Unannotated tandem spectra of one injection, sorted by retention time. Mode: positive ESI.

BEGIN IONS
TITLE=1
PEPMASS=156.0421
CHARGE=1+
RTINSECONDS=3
72.9378 43
74.0971 18
90.9482 19
91.9483 2
108.9588 5
113.9640 53
114.9483 3
114.9660 3
115.9646 14
130.0630 7
131.9743 37
132.9770 2
133.9749 5
156.0421 100
END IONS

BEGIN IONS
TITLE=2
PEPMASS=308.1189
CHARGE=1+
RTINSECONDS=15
74.0972 6
80.9485 3
84.0815 3
118.0864 2
128.0707 2
134.0189 35
140.0682 100
141.0713 2
173.0301 2
191.0404 42
191.0766 34
192.0432 4
192.0797 4
END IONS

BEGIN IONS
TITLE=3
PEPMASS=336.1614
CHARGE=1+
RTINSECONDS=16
70.0658 6
74.0971 5
80.9485 18
82.9455 16
104.9928 12
114.0916 4
140.0682 100
159.0506 5
160.0345 40
162.0502 33
173.1396 9
177.0613 3
219.0830 10
220.0671 18
END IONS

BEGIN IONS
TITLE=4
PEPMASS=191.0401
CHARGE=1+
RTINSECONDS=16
62.9825 6
132.9874 1
134.0190 1
173.0297 21
174.0139 1
174.0342 1
174.9977 1
191.0403 100
END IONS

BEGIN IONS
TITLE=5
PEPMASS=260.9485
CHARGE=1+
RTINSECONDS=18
80.9484 12
82.9454 19
135.0029 100
136.0064 2
143.0312 3
203.0150 5
END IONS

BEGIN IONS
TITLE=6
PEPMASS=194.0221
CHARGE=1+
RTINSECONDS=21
58.0659 8
61.9537 2
62.9826 2
80.9484 2
118.9721 2
132.9878 2
135.0030 31
135.0441 30
136.0060 3
156.9831 2
194.0223 100
END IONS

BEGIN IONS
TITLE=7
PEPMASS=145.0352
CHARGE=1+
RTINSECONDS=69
84.9603 11
97.0081 9
102.9707 2
118.0654 11
121.9664 2
122.0195 100
145.0357 4
END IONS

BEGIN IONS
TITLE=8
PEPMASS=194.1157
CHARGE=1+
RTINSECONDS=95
58.0659 12
81.0339 1
84.9603 2
107.0493 2
135.0441 35
136.0474 2
160.0181 1
194.1167 100
END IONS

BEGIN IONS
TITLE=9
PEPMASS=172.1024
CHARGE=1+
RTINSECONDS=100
56.0502 8
89.0717 12
89.9403 11
107.9506 15
122.0198 9
125.9610 31
130.9665 28
131.9303 11
148.9770 100
149.9407 33
150.0139 24
154.1225 37
155.1252 9
172.1025 27
END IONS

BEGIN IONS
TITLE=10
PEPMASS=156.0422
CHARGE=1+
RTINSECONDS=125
72.9379 52
73.9382 4
74.0971 13
74.9382 4
90.9482 29
108.9588 4
110.0715 7
113.9640 89
114.9668 8
115.9643 22
130.0630 12
131.9744 51
133.9744 6
156.0422 100
END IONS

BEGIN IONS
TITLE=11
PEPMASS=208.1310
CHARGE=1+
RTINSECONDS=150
67.9538 7
84.9605 9
94.0657 14
149.0598 24
208.1311 100
END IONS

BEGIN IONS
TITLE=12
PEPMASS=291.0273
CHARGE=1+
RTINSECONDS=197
65.9254 5
67.9319 6
74.0898 6
87.9628 7
98.0220 7
125.9362 25
127.0634 7
177.1299 7
188.0804 7
211.0704 23
226.0844 8
291.0275 100
END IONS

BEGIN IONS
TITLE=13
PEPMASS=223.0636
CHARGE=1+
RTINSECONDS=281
56.9656 15
81.0705 10
89.0264 9
95.0862 18
132.0485 9
176.9806 25
199.9957 12
223.0636 100
END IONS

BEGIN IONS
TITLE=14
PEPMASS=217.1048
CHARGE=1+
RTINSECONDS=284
70.0659 100
80.9485 8
129.0708 9
157.0257 13
217.1024 40
END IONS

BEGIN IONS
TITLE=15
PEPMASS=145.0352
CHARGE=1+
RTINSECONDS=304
62.9297 3
84.9602 12
97.0080 8
102.9704 3
121.9663 15
122.0195 100
145.0349 4
END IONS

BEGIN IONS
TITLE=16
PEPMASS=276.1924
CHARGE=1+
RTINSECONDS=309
93.0700 2
95.0858 4
107.0859 2
121.1013 2
133.1009 4
135.1165 4
147.1165 2
161.1320 3
179.1059 3
239.1794 2
253.1121 2
257.1892 3
271.1198 3
276.1931 100
END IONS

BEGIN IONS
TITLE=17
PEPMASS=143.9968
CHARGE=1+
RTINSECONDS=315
56.9656 5
62.9299 4
79.0185 25
84.9603 63
88.0237 25
97.0081 7
102.9707 15
116.0022 2
120.0238 7
120.9648 2
120.9807 8
121.9664 26
122.0194 100
134.0127 4
END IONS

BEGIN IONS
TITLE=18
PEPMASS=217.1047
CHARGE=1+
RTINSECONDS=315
54.0682 5
58.0352 6
61.9957 6
70.0659 7
80.9482 13
89.0255 6
157.0261 20
162.1691 7
178.2281 7
217.1046 100
END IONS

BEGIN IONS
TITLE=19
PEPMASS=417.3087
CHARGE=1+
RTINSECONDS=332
55.0448 3
119.0857 27
120.0892 17
188.1460 3
190.1891 3
221.9576 4
246.9001 3
417.3088 100
END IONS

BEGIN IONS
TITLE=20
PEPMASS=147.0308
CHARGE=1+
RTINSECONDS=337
64.9280 5
97.0081 3
105.9539 3
122.0195 7
123.0229 3
123.9646 30
124.0151 100
130.0288 7
142.0257 16
147.0309 7
END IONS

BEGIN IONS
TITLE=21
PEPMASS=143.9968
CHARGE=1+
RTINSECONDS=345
56.9656 11
62.9298 8
70.0132 7
79.0185 42
84.9603 77
88.0237 49
97.0081 6
97.0289 5
102.9707 16
120.9651 5
120.9809 11
121.9664 43
122.0195 100
134.0127 6
END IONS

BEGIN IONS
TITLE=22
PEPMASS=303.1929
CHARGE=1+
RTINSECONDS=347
70.0657 18
85.9153 12
85.9575 14
88.0762 27
102.0920 17
106.0867 18
163.1388 14
285.1841 33
303.1925 100
END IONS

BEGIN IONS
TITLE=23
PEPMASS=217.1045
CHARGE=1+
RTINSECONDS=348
57.9179 5
67.0547 5
80.9484 12
147.1166 8
157.0261 13
173.1324 7
217.1044 100
END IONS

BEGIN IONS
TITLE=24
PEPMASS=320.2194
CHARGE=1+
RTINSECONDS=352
75.0018 6
122.9311 5
131.0011 5
201.9881 5
320.2194 100
END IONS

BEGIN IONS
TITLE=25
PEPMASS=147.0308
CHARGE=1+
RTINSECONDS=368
56.9656 3
64.9280 8
91.0547 5
97.0079 6
105.0706 3
105.9541 4
119.0855 9
120.0894 3
122.0194 6
123.9645 51
124.0151 100
130.0287 10
142.0254 18
147.0312 6
END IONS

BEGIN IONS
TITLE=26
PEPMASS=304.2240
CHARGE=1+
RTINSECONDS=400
67.0549 4
90.1087 3
90.9769 6
91.0548 4
160.0294 4
300.9507 5
304.2245 100
END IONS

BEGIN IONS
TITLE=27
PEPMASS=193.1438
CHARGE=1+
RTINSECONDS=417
58.0659 28
70.9425 5
81.0192 9
94.0268 18
111.9688 29
127.0237 6
129.9788 13
133.0652 14
135.0441 100
END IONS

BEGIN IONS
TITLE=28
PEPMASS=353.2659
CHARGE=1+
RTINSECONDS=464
51.0726 4
74.8889 6
83.0862 6
95.0161 11
95.0862 6
131.0887 10
230.1390 8
288.8176 7
353.2659 100
END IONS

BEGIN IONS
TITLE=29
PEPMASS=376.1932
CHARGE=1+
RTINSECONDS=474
283.1143 2
331.1345 5
333.1505 16
334.1667 3
335.1665 100
336.1702 12
353.1770 4
356.0519 2
376.1957 3
END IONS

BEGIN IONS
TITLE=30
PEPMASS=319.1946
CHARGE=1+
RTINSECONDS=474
55.8994 8
56.9656 16
102.9700 10
130.8669 13
186.8533 12
189.9017 11
197.1151 11
206.0293 10
319.1938 100
END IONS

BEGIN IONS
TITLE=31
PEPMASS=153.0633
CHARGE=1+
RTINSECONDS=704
60.0753 48
66.0909 46
136.0864 55
153.0654 100
END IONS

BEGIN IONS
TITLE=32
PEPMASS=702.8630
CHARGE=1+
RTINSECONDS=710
90.9771 43
158.9641 56
225.0825 6
225.1938 6
226.9515 100
340.2198 6
362.9241 10
END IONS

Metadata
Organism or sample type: Rattus norvegicus
Acquired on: Q Exactive
Sleep: sleep deprivation
Method: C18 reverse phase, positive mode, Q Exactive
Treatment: control diet
Time: time point 4
Extract: methanol-water methanol-water (4:1)
Material: blood plasma
Strain: Sprague Dawley
Latitude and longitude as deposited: 42.06 N, 87.67 W
Data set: ONR Primary - Stool and Plasma
